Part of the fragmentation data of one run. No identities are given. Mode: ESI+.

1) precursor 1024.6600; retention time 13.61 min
strong (>30%): 1024.661
medium (5-30%): 115.076 285.332 297.185 494.238 606.463 989.758 1007.771 1020.669
weak (<5%): 352.174 671.446 746.343 865.546 956.530

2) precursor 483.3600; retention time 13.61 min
strong (>30%): 86.109 149.106 149.141 163.147 171.114 219.090 233.202 233.207 263.164 345.250 405.360 442.301
medium (5-30%): 71.087 89.060 133.086 135.115 158.086 191.170 208.176 221.182 228.240 233.230 259.201 277.176 285.266 440.425 443.339 460.287

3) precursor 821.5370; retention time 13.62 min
strong (>30%): 821.542
weak (<5%): 165.161 233.166 244.179 285.140 385.207 428.239 439.205 602.434 608.805 697.438 731.948 770.521 804.799 806.941

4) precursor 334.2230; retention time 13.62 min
strong (>30%): 81.068 97.106 132.963 153.099 196.123 231.105 277.174 298.259 306.134

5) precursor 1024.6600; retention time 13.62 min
strong (>30%): 1024.660
medium (5-30%): 389.334 553.370 665.594 840.543
weak (<5%): 678.177 709.441 743.621 787.452 866.471 910.616 999.137

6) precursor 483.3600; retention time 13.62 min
strong (>30%): 55.050 88.021 95.085 109.102 119.088 177.165 189.166 216.184 247.214 283.180 311.222 330.157 368.342 387.283 443.343 462.959 483.358
medium (5-30%): 81.069 95.089 147.116 163.148 205.194 233.192 239.233 259.214 277.185 423.370 442.310

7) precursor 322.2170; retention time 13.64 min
strong (>30%): 107.049 134.064 177.131 197.127 217.090 219.140 222.137 263.161 265.019 281.046 281.059 282.061 282.217 300.067 320.239

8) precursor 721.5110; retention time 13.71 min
strong (>30%): 107.093 115.071 123.085 139.916 195.133 207.128 233.174 336.328 381.259 393.135 408.804 409.284 423.269 427.297 465.219 483.492 519.358 523.366 524.365 533.375 552.363 559.420 562.419 579.430 676.442 678.555 679.445

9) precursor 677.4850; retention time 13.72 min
strong (>30%): 677.489
medium (5-30%): 133.090 215.128 236.062 257.206 367.005 388.125 392.234 405.389 483.400 499.350 537.502 544.100 544.387 614.580 615.546 622.391 645.552

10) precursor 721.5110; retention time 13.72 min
strong (>30%): 85.105 101.092 147.126 166.125 176.136 390.296 404.338 409.285 469.204 607.399 619.407 675.764 681.469 703.611
medium (5-30%): 117.096 129.073 187.112 244.171 253.105 309.278 367.257 401.933 486.423 493.358 523.366 560.496 580.421 647.402

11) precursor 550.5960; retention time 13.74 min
strong (>30%): 122.928 133.098 169.138 264.269 294.262 340.352 383.128 471.379 472.371 495.280 510.983

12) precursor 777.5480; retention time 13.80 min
strong (>30%): 777.547
medium (5-30%): 198.140 204.154 293.206 309.084 389.258 439.007 460.287 465.171 516.937 536.458 543.529 551.500 554.446 578.287 678.463 690.938

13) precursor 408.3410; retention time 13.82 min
strong (>30%): 368.386 368.407
medium (5-30%): 124.117 127.038 137.135 149.130 177.112 191.168 236.008 258.207 271.110 291.134 297.174 306.273 323.140 350.221 393.276
weak (<5%): 89.056 130.129 193.196 282.952 288.768

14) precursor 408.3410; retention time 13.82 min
strong (>30%): 368.388
medium (5-30%): 179.187 368.407
weak (<5%): 121.100 224.143 363.307 367.161 368.909 402.036

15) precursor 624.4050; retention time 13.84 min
strong (>30%): 116.054 241.210 297.274 308.272 311.296 333.162 369.142 451.335 543.558 567.575

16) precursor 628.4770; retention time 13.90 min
strong (>30%): 142.099 153.119 203.177 207.091 221.136 225.216 265.163 267.046 309.235 327.214 416.253 425.317 427.300 439.283 469.270 515.436 553.967

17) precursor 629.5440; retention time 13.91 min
strong (>30%): 629.548
medium (5-30%): 107.088 133.083 134.095 177.116 267.167 331.313 339.247 427.276 509.387 530.465 595.394 611.468 613.553

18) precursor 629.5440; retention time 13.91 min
strong (>30%): 629.552
medium (5-30%): 104.998 317.213 325.237 495.357 583.585 618.189
weak (<5%): 173.150 487.434 571.546 584.407

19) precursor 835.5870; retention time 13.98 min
strong (>30%): 835.596
medium (5-30%): 117.094 357.063 357.076
weak (<5%): 101.068 270.989 326.775 358.067 409.301 505.120 519.375 534.361 665.470 768.535

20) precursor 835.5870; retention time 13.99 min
strong (>30%): 835.582
medium (5-30%): 207.138 281.055 281.064 356.076 504.115 650.454 713.657 767.525 808.415 824.474
weak (<5%): 357.067 398.176 510.358 788.613 790.574 820.810

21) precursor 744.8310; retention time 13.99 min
strong (>30%): 108.075 133.087 169.129 175.135 221.192 266.189 341.784 351.213 357.085 389.155 416.343 454.267 488.255 503.449 571.506 595.478 617.553 713.110 722.449 744.833

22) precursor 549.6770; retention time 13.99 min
strong (>30%): 71.088 147.123 175.151 195.050 209.087 257.182 265.218 267.273 355.276 375.880 379.226 381.097 383.141 422.260 451.210 466.186 489.448 514.361

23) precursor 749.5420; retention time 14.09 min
strong (>30%): 749.538
medium (5-30%): 100.115 123.122 209.119 222.096 223.158 253.300 308.353 312.311 341.187 360.243 417.041 435.266 520.358 561.408 573.847 618.486 624.549 629.413 668.962 687.476 689.691 703.493

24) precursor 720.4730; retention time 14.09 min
strong (>30%): 720.476
medium (5-30%): 194.117 214.052 323.010 371.085 471.268 611.951 615.509 621.372 638.371 649.434 656.521 657.545 677.426 677.450
weak (<5%): 353.226 601.502 646.446

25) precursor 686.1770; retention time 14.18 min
strong (>30%): 281.054 355.071 371.101 429.096 431.093
medium (5-30%): 207.037 221.082 222.089 223.067 224.066 282.050 297.079 297.094 341.017 342.026 356.071 357.065 357.080 371.123 372.097 372.114 429.075 430.085 430.103
weak (<5%): 208.037 223.081 224.077 343.016

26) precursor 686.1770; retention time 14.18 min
strong (>30%): 223.061 281.059 355.069 371.112 429.088 431.087
medium (5-30%): 207.033 222.084 223.077 272.150 281.047 282.055 297.071 297.085 341.017 341.039 342.033 343.011 355.095 356.061 356.078 357.070 371.102 372.101 430.080 430.095
weak (<5%): 221.090 266.995

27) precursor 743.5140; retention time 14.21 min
strong (>30%): 115.078 128.048 233.181 244.171 305.876 380.744 438.791 554.378 717.421
medium (5-30%): 83.054 113.129 157.121 175.126 208.132 309.210 342.212 392.758 400.269 467.309 468.829 532.249 583.391 583.864 669.930 690.296 713.493 714.448 715.447

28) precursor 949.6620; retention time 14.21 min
strong (>30%): 949.662
medium (5-30%): 277.912 329.242 361.118 473.263 545.226 552.336 654.455 719.483 737.483 801.636 901.585
weak (<5%): 265.079 856.723 907.061

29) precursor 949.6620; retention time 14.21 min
strong (>30%): 949.661
medium (5-30%): 637.359 767.740 888.589 904.810
weak (<5%): 191.107 355.051 419.213 456.313 650.699 888.339 908.643

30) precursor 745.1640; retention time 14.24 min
strong (>30%): 745.173
medium (5-30%): 168.138 195.005 206.145 283.119 331.079 446.299 474.685 543.337 545.411 576.881 581.068 655.544 664.935 672.940 678.211
weak (<5%): 109.101 233.172 262.990 371.252 383.314 465.346 574.483 625.364 645.387 662.977 665.016 681.448

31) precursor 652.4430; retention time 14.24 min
strong (>30%): 652.448
medium (5-30%): 211.096
weak (<5%): 95.085 119.090 180.141 193.084 199.097 200.156 223.081 263.201 268.013 326.943 342.015 421.378 506.869 535.210 611.465 634.462

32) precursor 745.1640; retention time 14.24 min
strong (>30%): 745.162
medium (5-30%): 215.163 292.181 485.313 489.041 506.333 587.523 652.420
weak (<5%): 223.064 485.743 503.813 512.317 702.795 736.201

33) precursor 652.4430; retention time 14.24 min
strong (>30%): 149.137 211.096
medium (5-30%): 113.132 243.037 279.091 281.060 284.289 324.245 354.891 363.297 368.280 409.260 413.292 464.372 533.358 548.353 634.556 641.068

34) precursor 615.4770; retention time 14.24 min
strong (>30%): 209.102 373.284
medium (5-30%): 133.087 145.104 175.098 235.022 320.065 416.248 460.949 484.298 492.942 528.537 531.396 548.321 570.221 575.437

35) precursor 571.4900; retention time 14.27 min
strong (>30%): 133.087 217.088 228.208 339.074 384.244 394.233 464.152 557.298

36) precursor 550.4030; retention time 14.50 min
strong (>30%): 199.058 209.120 235.252 305.136 354.191 440.216 466.371 488.523 504.233 505.335 508.546

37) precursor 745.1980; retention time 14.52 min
strong (>30%): 195.000 291.213 309.230 390.300 403.305 536.982 571.379 575.457 603.535 618.978 662.982 685.589 699.569 704.381

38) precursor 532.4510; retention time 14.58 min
strong (>30%): 286.130 532.457
medium (5-30%): 100.038 101.025 219.064 226.773 296.931 297.174 311.163 347.187 386.390 396.899 443.361 515.192

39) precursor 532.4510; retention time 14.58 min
strong (>30%): 464.326 515.343

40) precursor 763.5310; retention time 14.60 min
strong (>30%): 123.122 174.142 180.113 259.201 282.225 331.202 423.186 441.112 465.260 471.386 489.431 569.784 583.859 585.860 621.396 624.084 654.548 664.437 673.185 704.556 723.454 723.497 745.371 745.452

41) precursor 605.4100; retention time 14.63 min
strong (>30%): 109.066 205.113 219.109 273.128 383.221 386.194 447.298 564.976 565.455 588.517

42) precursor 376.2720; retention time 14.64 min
strong (>30%): 215.095 376.277
medium (5-30%): 136.087 270.011

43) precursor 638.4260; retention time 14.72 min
strong (>30%): 311.289 439.509 556.846 558.949 575.583 578.321 621.446

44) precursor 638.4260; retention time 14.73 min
strong (>30%): 99.043 211.092 283.173 337.879 354.332 415.044 416.030 447.396 450.321 580.470
medium (5-30%): 322.135

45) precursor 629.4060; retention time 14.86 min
strong (>30%): 135.976 183.172 271.237 318.953 345.178 443.189 447.291 499.453 547.406 566.280

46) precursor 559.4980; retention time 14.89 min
strong (>30%): 519.435
medium (5-30%): 363.171 519.461 520.447 520.471
weak (<5%): 127.141 299.871 516.481 519.288 520.431

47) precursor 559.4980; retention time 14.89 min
strong (>30%): 519.440
medium (5-30%): 519.411 520.422 520.442
weak (<5%): 357.208 388.048 503.421 518.487 519.494

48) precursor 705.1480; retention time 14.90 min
strong (>30%): 118.975 166.052 183.019 183.072 219.178 244.175 353.258 373.107 420.264 477.310 552.326 552.950 563.506 566.040 578.354 607.423 619.915 664.461 672.992

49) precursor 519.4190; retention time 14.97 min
strong (>30%): 223.064 234.984 241.109 283.035 326.963 463.261

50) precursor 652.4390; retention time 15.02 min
strong (>30%): 73.047 89.066 132.083 211.098 355.073 370.058 415.059 490.047 624.368 649.691

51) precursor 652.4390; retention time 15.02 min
strong (>30%): 255.112 356.073 357.076 388.190 450.360 482.244 514.847 634.153

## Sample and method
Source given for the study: cover crops
Preparation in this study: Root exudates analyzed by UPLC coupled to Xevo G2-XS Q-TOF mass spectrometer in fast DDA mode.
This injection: material: root exudate
Data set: CoverCrop RootExudates LCMS/MS DDA
